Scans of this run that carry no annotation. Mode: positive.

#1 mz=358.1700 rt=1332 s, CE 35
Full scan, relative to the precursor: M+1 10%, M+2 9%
msms = [(114.9880, 9), (178.9848, 3), (208.8742, 14), (241.0357, 4), (257.8785, 3), (258.7202, 40), (294.2882, 11), (294.9675, 100), (340.2005, 34), (340.8875, 38)]

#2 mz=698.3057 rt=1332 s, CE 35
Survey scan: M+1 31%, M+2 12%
msms = [(403.2411, 37), (433.2218, 20), (497.9980, 21), (528.1082, 23), (566.9752, 100), (609.1089, 11), (615.0522, 13), (634.7548, 48), (654.2836, 16), (681.3384, 64)]

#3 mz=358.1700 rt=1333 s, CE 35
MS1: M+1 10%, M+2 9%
msms = [(114.9800, 10), (178.8004, 5), (208.8500, 14), (258.8123, 42), (294.2993, 20), (294.9917, 100), (296.0016, 18), (312.9548, 4), (340.6725, 77), (341.8467, 7)]

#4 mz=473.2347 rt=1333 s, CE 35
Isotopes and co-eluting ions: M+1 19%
msms = [(133.0974, 13), (265.1790, 100), (294.9867, 25), (301.9438, 7), (340.6975, 12), (368.2377, 57), (369.1242, 13), (406.7737, 8), (427.1500, 7), (455.1291, 19)]

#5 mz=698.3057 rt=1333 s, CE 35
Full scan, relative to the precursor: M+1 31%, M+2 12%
msms = [(313.1846, 23), (319.2300, 26), (359.1339, 53), (435.4501, 28), (485.4728, 75), (514.7954, 37), (566.8909, 57), (598.8247, 28), (608.5203, 28), (653.1015, 100)]

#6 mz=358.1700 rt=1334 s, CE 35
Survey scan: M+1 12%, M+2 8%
msms = [(115.0069, 8), (178.8536, 2), (208.9730, 9), (240.9877, 3), (257.8538, 6), (258.8039, 34), (276.9406, 3), (294.9243, 100), (339.9493, 11), (340.8195, 50)]

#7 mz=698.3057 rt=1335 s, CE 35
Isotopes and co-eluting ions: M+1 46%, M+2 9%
msms = [(376.7817, 25), (527.1057, 100), (566.2668, 37), (569.4178, 23), (612.3100, 35), (625.9341, 70), (653.5811, 79)]

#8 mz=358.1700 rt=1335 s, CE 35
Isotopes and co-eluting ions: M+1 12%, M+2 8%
msms = [(115.0007, 10), (208.9032, 16), (258.1336, 11), (258.8550, 39), (259.9973, 6), (294.3051, 18), (294.9822, 100), (296.0203, 13), (340.0633, 15), (340.8565, 74)]

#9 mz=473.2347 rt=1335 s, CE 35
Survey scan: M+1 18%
msms = [(133.1161, 12), (175.1497, 11), (252.8827, 6), (258.7260, 23), (265.0210, 100), (295.1762, 21), (368.3026, 16), (369.2108, 28), (397.2080, 5), (455.0484, 7)]

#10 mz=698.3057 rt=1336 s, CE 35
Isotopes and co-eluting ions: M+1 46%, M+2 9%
msms = [(295.2344, 10), (358.8855, 30), (435.4186, 16), (567.2469, 100), (590.3248, 31), (591.1501, 17), (592.4910, 28), (662.9662, 11), (680.4336, 12), (681.1047, 11)]

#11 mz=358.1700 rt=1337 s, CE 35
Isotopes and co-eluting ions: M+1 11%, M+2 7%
msms = [(115.0201, 9), (150.0975, 3), (163.1007, 3), (208.8504, 10), (258.2301, 7), (258.9403, 40), (294.3247, 20), (295.0042, 100), (339.6631, 8), (340.6756, 56)]

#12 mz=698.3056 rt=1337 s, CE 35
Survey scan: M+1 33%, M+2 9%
msms = [(498.3147, 86), (564.7471, 75), (565.4065, 100), (679.8212, 44)]

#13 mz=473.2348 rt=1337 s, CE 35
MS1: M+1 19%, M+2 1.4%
msms = [(133.0628, 14), (175.1116, 32), (203.1268, 10), (258.8579, 41), (265.3010, 100), (295.2730, 17), (340.7332, 22), (368.7602, 30), (427.0687, 9), (455.3590, 15)]

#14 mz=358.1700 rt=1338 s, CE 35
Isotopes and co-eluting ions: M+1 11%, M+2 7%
msms = [(114.9173, 9), (208.9091, 11), (258.3116, 12), (258.9287, 27), (259.9197, 3), (294.8839, 100), (296.0671, 12), (339.7933, 7), (340.6854, 61), (341.8651, 9)]

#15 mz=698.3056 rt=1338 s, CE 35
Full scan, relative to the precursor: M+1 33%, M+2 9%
msms = [(269.3017, 23), (319.3541, 24), (358.3668, 11), (490.2085, 37), (490.8222, 24), (566.9898, 16), (601.2902, 34), (653.2789, 100), (655.2964, 13), (681.0468, 14)]

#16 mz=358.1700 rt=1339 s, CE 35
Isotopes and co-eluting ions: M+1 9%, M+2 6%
msms = [(114.9784, 8), (178.8547, 4), (208.9234, 14), (226.0646, 4), (258.1883, 6), (258.8052, 34), (294.3148, 21), (294.9894, 100), (339.7892, 11), (340.7076, 59)]

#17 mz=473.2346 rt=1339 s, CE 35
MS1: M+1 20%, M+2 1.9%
msms = [(133.1145, 29), (258.7497, 15), (265.0544, 100), (295.0412, 18), (340.3367, 8), (341.1227, 12), (368.2976, 17), (369.0192, 11), (427.3607, 13), (455.0406, 20)]

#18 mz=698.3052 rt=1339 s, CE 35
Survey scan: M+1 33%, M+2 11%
msms = [(489.2187, 44), (520.8897, 27), (535.2932, 64), (566.0320, 100), (653.2343, 16)]

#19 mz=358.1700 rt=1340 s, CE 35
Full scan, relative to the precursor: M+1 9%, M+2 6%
msms = [(114.9867, 10), (208.8083, 13), (258.1674, 11), (258.8673, 32), (259.9463, 6), (294.3017, 14), (294.9596, 100), (296.0544, 16), (339.9062, 11), (340.8326, 69)]

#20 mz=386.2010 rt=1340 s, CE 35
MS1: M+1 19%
msms = [(208.7995, 17), (242.1114, 17), (258.7189, 19), (273.2342, 36), (295.1023, 100), (297.7980, 15), (323.2896, 28), (340.0020, 24), (340.7820, 28), (368.2685, 44)]

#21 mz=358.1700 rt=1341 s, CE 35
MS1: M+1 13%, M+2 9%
msms = [(114.9762, 8), (178.7924, 3), (208.8649, 12), (226.0872, 3), (240.8347, 3), (258.7659, 51), (294.3327, 27), (294.9878, 100), (339.8690, 13), (340.7315, 67)]

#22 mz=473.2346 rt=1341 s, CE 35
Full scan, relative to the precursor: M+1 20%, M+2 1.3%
msms = [(133.1304, 19), (175.1786, 7), (258.9622, 12), (265.0755, 100), (295.0604, 44), (340.7642, 10), (368.2358, 10), (369.2631, 8), (427.2158, 7), (454.9633, 9)]

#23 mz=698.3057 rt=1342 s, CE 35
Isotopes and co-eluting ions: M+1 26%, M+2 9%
msms = [(254.7302, 11), (399.4049, 100), (457.2053, 40), (496.9618, 22), (526.0132, 14), (564.5402, 14), (565.8873, 16), (611.0715, 19), (654.0363, 27), (680.0750, 26)]

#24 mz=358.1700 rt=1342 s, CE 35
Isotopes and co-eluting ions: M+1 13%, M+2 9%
msms = [(114.9306, 9), (208.7766, 12), (258.7906, 42), (259.8685, 5), (294.3192, 23), (294.9957, 100), (296.1394, 13), (339.9753, 15), (340.8250, 78), (342.0169, 6)]

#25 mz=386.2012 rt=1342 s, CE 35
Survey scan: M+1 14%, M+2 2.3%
msms = [(115.0964, 30), (133.0934, 14), (162.9898, 16), (273.0989, 17), (293.9234, 29), (294.9808, 100), (324.3703, 25), (340.8108, 71), (342.2431, 27), (368.3431, 85)]

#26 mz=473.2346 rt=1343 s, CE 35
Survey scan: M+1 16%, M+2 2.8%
msms = [(133.0911, 10), (175.1703, 18), (208.9379, 7), (258.7747, 30), (265.1219, 100), (295.0325, 45), (340.9324, 10), (343.1187, 4), (368.2523, 27), (454.1740, 4)]

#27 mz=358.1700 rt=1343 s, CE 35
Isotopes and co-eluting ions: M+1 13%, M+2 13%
msms = [(114.9796, 8), (150.0286, 2), (209.0069, 14), (257.9884, 4), (258.8705, 34), (276.9435, 3), (294.8743, 100), (339.8054, 9), (340.8336, 47)]

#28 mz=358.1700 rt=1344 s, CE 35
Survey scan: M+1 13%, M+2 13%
msms = [(114.9705, 9), (208.8891, 11), (258.7354, 46), (259.9095, 6), (294.3255, 25), (295.0231, 100), (295.9722, 13), (339.7982, 7), (340.7158, 78), (341.8827, 6)]

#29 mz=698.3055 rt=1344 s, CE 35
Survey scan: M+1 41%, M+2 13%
msms = [(498.1785, 25), (515.6159, 52), (518.4467, 32), (522.1136, 44), (542.0527, 96), (566.1162, 100), (608.0304, 58), (651.9184, 39), (653.2545, 45), (670.5276, 27)]

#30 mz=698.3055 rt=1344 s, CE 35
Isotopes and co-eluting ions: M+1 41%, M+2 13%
msms = [(257.0606, 19), (508.1481, 32), (513.1565, 23), (557.4899, 35), (567.1236, 100), (581.2010, 27), (611.1858, 14), (653.3964, 17), (663.1426, 27), (680.5499, 38)]

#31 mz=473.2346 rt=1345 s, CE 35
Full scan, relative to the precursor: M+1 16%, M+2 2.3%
msms = [(133.0309, 19), (175.0302, 11), (221.0739, 5), (258.9836, 18), (265.1348, 100), (295.0454, 31), (340.7866, 17), (368.3074, 6), (426.3365, 4), (455.2489, 6)]

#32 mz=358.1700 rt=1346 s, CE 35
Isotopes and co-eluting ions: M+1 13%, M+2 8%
msms = [(114.9609, 7), (150.0917, 3), (162.9449, 2), (178.8710, 4), (258.1109, 4), (258.8011, 36), (293.7333, 4), (294.9247, 100), (340.6649, 53)]

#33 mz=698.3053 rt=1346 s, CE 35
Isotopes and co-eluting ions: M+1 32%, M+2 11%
msms = [(358.0045, 27), (566.4504, 36), (567.9202, 59), (593.1854, 30), (600.6048, 70), (631.4047, 75), (636.1108, 64), (648.0304, 27), (652.4736, 32), (680.4197, 100)]

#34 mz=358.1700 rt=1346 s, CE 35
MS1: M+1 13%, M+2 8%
msms = [(114.9922, 13), (178.9450, 4), (208.7882, 18), (258.0757, 8), (258.8365, 43), (295.0220, 100), (296.0583, 18), (340.1125, 18), (340.8382, 67), (341.9661, 9)]

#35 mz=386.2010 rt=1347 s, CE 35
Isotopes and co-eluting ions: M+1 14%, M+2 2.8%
msms = [(178.2217, 22), (253.8885, 14), (258.7245, 29), (266.1410, 10), (295.1161, 100), (299.0329, 9), (314.3123, 12), (342.1042, 12), (349.3832, 20), (367.4236, 44)]

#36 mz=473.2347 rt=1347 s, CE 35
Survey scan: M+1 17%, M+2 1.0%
msms = [(133.0514, 25), (175.2117, 10), (208.9356, 12), (258.9164, 20), (265.2403, 100), (295.1065, 41), (343.1165, 7), (368.4024, 23), (427.1733, 5), (455.2808, 8)]

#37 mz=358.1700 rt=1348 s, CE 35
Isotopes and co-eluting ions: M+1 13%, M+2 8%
msms = [(114.9310, 12), (150.1187, 4), (179.0459, 3), (208.9818, 14), (240.9818, 3), (258.8067, 42), (294.2533, 15), (294.9561, 100), (339.8615, 16), (340.7368, 52)]

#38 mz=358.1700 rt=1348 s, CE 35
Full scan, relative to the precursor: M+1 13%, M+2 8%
msms = [(114.9839, 9), (208.9657, 13), (258.2901, 12), (258.9308, 28), (294.2990, 20), (294.9782, 100), (296.1331, 16), (340.3544, 35), (340.9804, 35), (341.7422, 10)]

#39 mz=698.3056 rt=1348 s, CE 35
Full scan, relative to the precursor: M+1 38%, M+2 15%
msms = [(318.3348, 19), (536.2012, 38), (566.0538, 25), (584.6313, 65), (600.2436, 59), (608.0995, 87), (638.3400, 100), (652.4194, 56), (654.0142, 36), (655.0469, 30)]

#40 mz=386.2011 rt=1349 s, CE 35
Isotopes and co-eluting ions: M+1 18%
msms = [(114.9647, 46), (258.8060, 56), (265.2015, 26), (295.0515, 100), (309.1571, 14), (324.7418, 33), (358.3483, 31), (362.9981, 16), (366.0327, 18), (368.0619, 47)]

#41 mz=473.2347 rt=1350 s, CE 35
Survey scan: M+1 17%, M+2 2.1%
msms = [(132.9697, 15), (175.1221, 12), (253.0475, 5), (265.0673, 100), (294.9308, 30), (340.4161, 12), (341.0840, 8), (368.1750, 14), (431.4250, 5), (455.1676, 6)]

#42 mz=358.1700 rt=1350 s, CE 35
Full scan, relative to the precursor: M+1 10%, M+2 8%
msms = [(114.9671, 8), (178.8746, 3), (208.8216, 17), (226.1289, 3), (259.0561, 22), (294.3436, 16), (295.0281, 100), (339.3565, 5), (339.9737, 5), (340.7654, 53)]

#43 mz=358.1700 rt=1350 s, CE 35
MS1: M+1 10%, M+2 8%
msms = [(114.9107, 9), (208.8626, 12), (258.7095, 42), (259.8840, 4), (294.2536, 15), (294.9836, 100), (295.9490, 16), (340.3421, 49), (341.0415, 39), (342.0728, 5)]

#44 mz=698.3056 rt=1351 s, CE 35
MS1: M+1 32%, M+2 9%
msms = [(418.1567, 33), (536.0611, 50), (561.7421, 98), (580.0735, 52), (600.3962, 100)]

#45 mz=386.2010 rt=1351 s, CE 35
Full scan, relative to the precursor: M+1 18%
msms = [(115.0080, 20), (258.0034, 29), (258.9193, 23), (265.1629, 20), (294.8968, 81), (340.2591, 52), (341.1617, 15), (367.2175, 19), (368.2997, 100), (376.7729, 22)]

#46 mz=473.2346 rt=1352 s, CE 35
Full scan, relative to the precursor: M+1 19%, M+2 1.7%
msms = [(133.0550, 21), (175.1105, 22), (257.8666, 7), (258.8184, 21), (265.2415, 100), (295.0381, 31), (340.3549, 10), (341.1028, 17), (368.4521, 17), (426.9214, 6)]

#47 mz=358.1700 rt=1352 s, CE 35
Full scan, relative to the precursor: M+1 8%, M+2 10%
msms = [(114.9043, 9), (150.0314, 3), (208.9142, 14), (226.1048, 3), (241.0849, 4), (258.1821, 14), (258.8998, 32), (276.9071, 3), (293.3211, 3), (295.0845, 100)]

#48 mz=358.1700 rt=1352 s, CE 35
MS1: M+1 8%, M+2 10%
msms = [(114.9616, 10), (178.8241, 4), (208.8495, 11), (258.0028, 8), (258.8550, 34), (294.9167, 100), (296.0149, 15), (339.7149, 3), (340.6655, 74), (341.9004, 9)]

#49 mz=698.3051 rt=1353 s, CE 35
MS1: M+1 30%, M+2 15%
msms = [(372.3744, 25), (466.0327, 26), (469.2333, 85), (481.5322, 32), (505.3228, 34), (535.9504, 49), (565.7919, 54), (566.9067, 100), (593.9816, 85)]

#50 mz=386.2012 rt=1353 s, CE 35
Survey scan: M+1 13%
msms = [(115.0141, 15), (132.8413, 14), (178.2207, 15), (254.2593, 20), (259.0133, 36), (294.8882, 70), (319.3953, 17), (340.4117, 100), (352.2624, 14), (367.3691, 43)]

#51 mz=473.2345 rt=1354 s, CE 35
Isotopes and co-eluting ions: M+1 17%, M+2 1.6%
msms = [(133.0680, 18), (175.0749, 15), (258.7444, 27), (265.2679, 100), (294.9549, 30), (340.8059, 16), (368.2320, 5), (368.8812, 8), (426.8743, 8), (455.2591, 7)]

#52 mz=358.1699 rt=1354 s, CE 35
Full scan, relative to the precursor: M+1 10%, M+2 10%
msms = [(115.0182, 8), (150.0727, 3), (162.9219, 2), (178.9165, 4), (208.9706, 11), (226.0125, 4), (241.0010, 2), (258.7292, 38), (294.9258, 100), (340.6793, 50)]

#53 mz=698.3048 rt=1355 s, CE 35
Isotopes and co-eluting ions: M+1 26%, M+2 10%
msms = [(286.6953, 80), (475.3143, 55), (501.8932, 100), (505.7837, 41), (565.2087, 32), (566.2993, 74), (580.0611, 36), (593.4210, 64), (652.1151, 81), (679.7868, 45)]

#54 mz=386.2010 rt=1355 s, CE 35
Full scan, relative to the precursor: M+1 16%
msms = [(253.9312, 44), (259.1206, 19), (295.0797, 100), (325.1984, 29), (327.0589, 23), (343.2459, 20), (345.1233, 44), (366.0182, 18), (368.3601, 90), (376.4189, 19)]

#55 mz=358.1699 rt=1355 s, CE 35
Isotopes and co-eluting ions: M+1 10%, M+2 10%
msms = [(114.9169, 8), (208.9882, 11), (227.0312, 5), (258.2366, 11), (258.8850, 31), (259.8747, 5), (295.0063, 100), (295.9556, 12), (339.8438, 5), (341.3006, 29)]

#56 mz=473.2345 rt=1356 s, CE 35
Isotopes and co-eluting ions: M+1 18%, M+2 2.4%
msms = [(132.9641, 16), (175.1254, 20), (259.2538, 6), (264.3305, 26), (265.1993, 100), (276.9865, 5), (295.0186, 35), (340.8129, 19), (427.0608, 11), (454.7312, 10)]

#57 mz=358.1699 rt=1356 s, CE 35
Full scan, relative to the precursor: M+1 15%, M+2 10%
msms = [(114.9684, 11), (149.9814, 4), (178.8709, 4), (208.9673, 13), (241.0906, 4), (258.1215, 11), (258.9474, 43), (295.0376, 100), (340.2607, 46), (340.8735, 41)]

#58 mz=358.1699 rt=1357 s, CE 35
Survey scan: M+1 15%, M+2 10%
msms = [(114.9404, 9), (208.8828, 14), (258.0874, 8), (258.8752, 33), (259.9845, 5), (294.9099, 100), (296.0014, 15), (339.6928, 10), (340.7526, 77), (341.9739, 8)]

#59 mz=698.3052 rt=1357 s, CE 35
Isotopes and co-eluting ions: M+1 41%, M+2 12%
msms = [(500.8627, 18), (503.8346, 53), (535.4815, 22), (536.2081, 48), (580.0870, 21), (626.1249, 43), (630.8852, 18), (652.4124, 100), (654.6791, 73), (680.4302, 91)]

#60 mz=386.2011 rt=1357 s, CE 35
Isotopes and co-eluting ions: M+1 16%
msms = [(254.1422, 32), (255.1400, 32), (259.0617, 54), (265.9120, 42), (294.1120, 33), (295.0801, 55), (296.2211, 26), (324.3090, 100), (358.2632, 34), (368.1994, 67)]

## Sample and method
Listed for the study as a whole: Petroselinum crispum, blank sample
Mass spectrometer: LTQ-FT (Thermo Fisher Scientific)
Run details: treatment: cultivation shelf grown, 15N labeled; tissue: root; cultivar: Paramount; organism: Petroselinum crispum
Data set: LC-MS analysis of parsley
